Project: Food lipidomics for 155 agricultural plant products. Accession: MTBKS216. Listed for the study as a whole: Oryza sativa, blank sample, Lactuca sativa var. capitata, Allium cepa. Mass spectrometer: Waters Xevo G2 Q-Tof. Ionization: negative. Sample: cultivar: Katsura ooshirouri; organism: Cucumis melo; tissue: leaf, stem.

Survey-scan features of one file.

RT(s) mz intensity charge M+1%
140 223.8364 2.1e2 - -
140 263.8886 3.7e2 - -
140 144.8831 4.2e2 - -
141 671.4773 3.4e2 - -
141 200.8591 3.2e2 - -
141 144.0569 2.0e2 - -
141 259.8154 3.0e2 - -
142 255.8248 6.3e2 - -
142 148.0522 4.1e2 - -
142 113.0326 3.0e2 - -
142 142.8839 2.9e2 - -
142 146.9650 2.7e2 - -
142 160.8415 4.5e2 - -
142 181.8414 2.5e2 - -
142 651.4058 2.7e2 - -
143 259.8218 3.2e2 - -
143 124.0508 2.4e2 - -
143 118.9224 2.0e2 - -
143 322.7146 2.7e2 - -
143 691.4472 2.5e2 - -
143 692.4310 2.4e2 - -
143 200.8536 2.0e2 - -
143 109.0383 7.0e2 - -
143 693.4505 4.2e2 - -
143 162.8419 2.4e2 - -
143 871.5256 2.1e2 - -
144 669.4538 6.7e2 - -
144 243.8986 4.1e2 - -
144 671.4760 3.8e2 1 42
144 225.7965 3.2e2 - -
144 144.8768 2.4e2 - -
144 144.9300 2.2e2 - -
144 299.1991 3.4e2 - -
144 658.4102 3.7e2 - -
144 144.8846 2.1e2 - -
145 406.1534 2.8e2 - -
145 377.1496 2.8e2 - -
145 146.9672 3.0e2 - -
145 624.3985 2.3e2 - -
145 396.1144 2.9e2 - -
145 870.5247 2.4e2 - -
145 199.8090 4.7e2 - -
146 695.4655 2.7e2 - -
146 263.8870 2.1e2 - -
146 783.4691 4.2e2 - -
146 259.8134 2.3e2 - -
146 568.3549 4.3e2 - -
146 160.8401 1.9e2 - -
146 324.7122 2.4e2 - -
146 162.8347 2.0e2 - -
147 637.3886 2.6e2 - -
147 647.4257 4.2e2 - -
147 243.9004 3.9e2 - -
147 869.4796 3.6e2 - -
147 200.8603 2.6e2 - -
147 101.9303 2.0e2 - -
147 136.0510 2.0e2 - -
147 322.7163 2.0e2 - -
147 263.8915 3.3e2 - -
147 635.3904 4.4e2 - -
148 257.8171 4.9e2 - -
148 137.0060 2.5e2 - -
148 697.4662 2.5e2 - -
148 663.4235 2.0e2 - -
148 261.8956 4.6e2 - -
148 136.0543 2.9e2 - -
148 137.0119 2.8e2 - -
148 106.0411 4.4e2 - -
149 142.8841 3.1e2 - -
149 200.8542 2.4e2 - -
149 121.0409 2.2e2 - -
149 223.8318 2.6e2 - -
149 695.4709 3.0e2 - -
150 637.4198 4.5e2 - -
150 217.8532 2.8e2 - -
150 101.9343 2.2e2 - -
150 318.7193 4.0e2 - -
150 180.8393 4.7e2 - -
150 671.4651 4.4e2 - -
151 740.4699 2.8e2 - -
151 851.5172 2.6e2 - -
151 159.9778 2.3e2 - -
151 137.0094 2.2e2 - -
151 255.8213 4.6e2 - -
151 755.1834 3.5e2 - -
151 107.0248 2.5e2 - -
151 144.9236 3.0e2 - -
151 851.4961 3.6e2 - -
152 856.5263 2.6e2 - -
152 162.8371 2.2e2 - -
152 692.4233 2.0e2 - -
152 180.8415 5.5e2 - -
152 670.4486 3.2e2 - -
152 647.4245 2.8e2 - -
152 255.8251 5.2e2 - -
152 672.4692 2.4e2 - -
152 605.3839 2.0e2 - -
152 695.4629 2.9e2 - -
152 123.0551 2.7e2 - -
152 1156.3393 2.0e2 - -
153 755.1917 2.3e2 - -
153 762.2548 2.2e2 - -
154 136.0506 2.3e2 - -
154 762.2455 5.2e2 - -
154 322.7186 2.6e2 - -
155 653.4267 7.0e2 - -
155 255.8216 5.2e2 - -
155 636.3840 6.4e2 - -
155 320.7136 2.4e2 - -
155 255.8264 4.1e2 - -
155 662.4130 2.7e2 - -
155 872.5345 2.0e2 - -
156 160.8434 2.8e2 - -
156 121.0426 2.4e2 - -
156 257.8203 5.7e2 - -
156 134.0357 2.9e2 - -
156 122.0318 2.5e2 - -
156 137.0092 3.6e2 - -
156 134.8949 2.0e2 - -
156 695.4685 3.2e2 - -
156 654.4309 3.2e2 - -
156 153.8719 2.6e2 - -
157 180.8392 6.2e2 - -
157 162.8418 2.9e2 - -
157 145.9261 2.4e2 - -
157 243.9046 2.3e2 - -
157 144.8814 3.5e2 - -
157 142.8824 2.2e2 - -
158 116.9295 3.2e2 - -
158 199.8051 5.2e2 - -
158 123.0571 2.5e2 - -
158 130.0402 4.1e2 - -
158 851.5187 3.1e2 - -
158 694.4637 2.9e2 - -
158 933.5430 2.0e2 - -
159 784.4827 6.9e2 1 49
159 159.9752 1.9e2 - -
159 916.5530 6.3e2 1 46
159 159.9796 2.1e2 - -
159 829.5020 2.3e2 - -
159 755.1781 2.1e2 - -
160 916.5459 3.8e2 - -
160 200.8638 1.9e2 - -
160 671.4632 2.9e2 - -
160 694.4494 2.3e2 - -
160 187.8679 2.2e2 - -
160 322.7127 2.9e2 - -
161 692.4338 4.3e2 - -
161 243.8979 2.8e2 - -
161 669.4534 7.0e2 1 52
161 201.8033 2.0e2 - -
161 136.0485 2.3e2 - -
162 695.4575 2.8e2 - -
162 180.8392 6.1e2 - -
162 107.0236 2.6e2 - -
162 123.0585 2.0e2 - -
163 257.8202 4.4e2 - -
163 116.9319 4.4e2 - -
163 134.0317 3.7e2 - -
163 987.5615 3.5e2 - -
163 969.5691 3.9e2 - -
163 299.8643 2.4e2 - -
163 987.5471 2.2e2 - -
163 144.8848 2.0e2 - -
163 1030.5489 6.4e2 - -
163 160.8406 2.2e2 - -
164 695.4692 4.3e2 - -
164 635.3940 3.9e2 1 40
164 121.0418 2.4e2 - -
164 124.0542 2.1e2 - -
164 144.8772 4.3e2 - -
164 1005.5205 3.8e2 - -
164 322.7177 2.2e2 - -
164 763.2541 2.2e2 - -
164 645.4162 6.8e2 1 49
164 693.4405 4.2e2 - -
164 1031.5660 3.2e2 - -
164 142.8823 2.9e2 - -
164 762.2466 2.6e2 - -
164 673.4667 1.9e2 - -
165 669.4556 5.3e2 - -
165 691.4339 4.3e2 - -
165 760.2357 2.2e2 - -
165 997.5685 6.1e2 - -
165 951.5728 2.9e2 - -
165 162.8399 2.3e2 - -
165 1127.5491 4.8e2 1 57
165 695.4506 3.0e2 - -
165 731.4514 2.6e2 - -
165 106.0407 2.0e2 - -
165 693.4509 5.4e2 - -
165 243.8994 2.4e2 - -
165 148.0503 2.3e2 - -
166 670.4535 3.3e2 - -
166 969.5906 2.1e2 - -
166 691.4429 2.7e2 - -
166 261.8912 2.3e2 - -
166 645.4257 3.3e2 - -
167 465.3072 2.3e2 - -
167 182.8391 1.9e2 - -
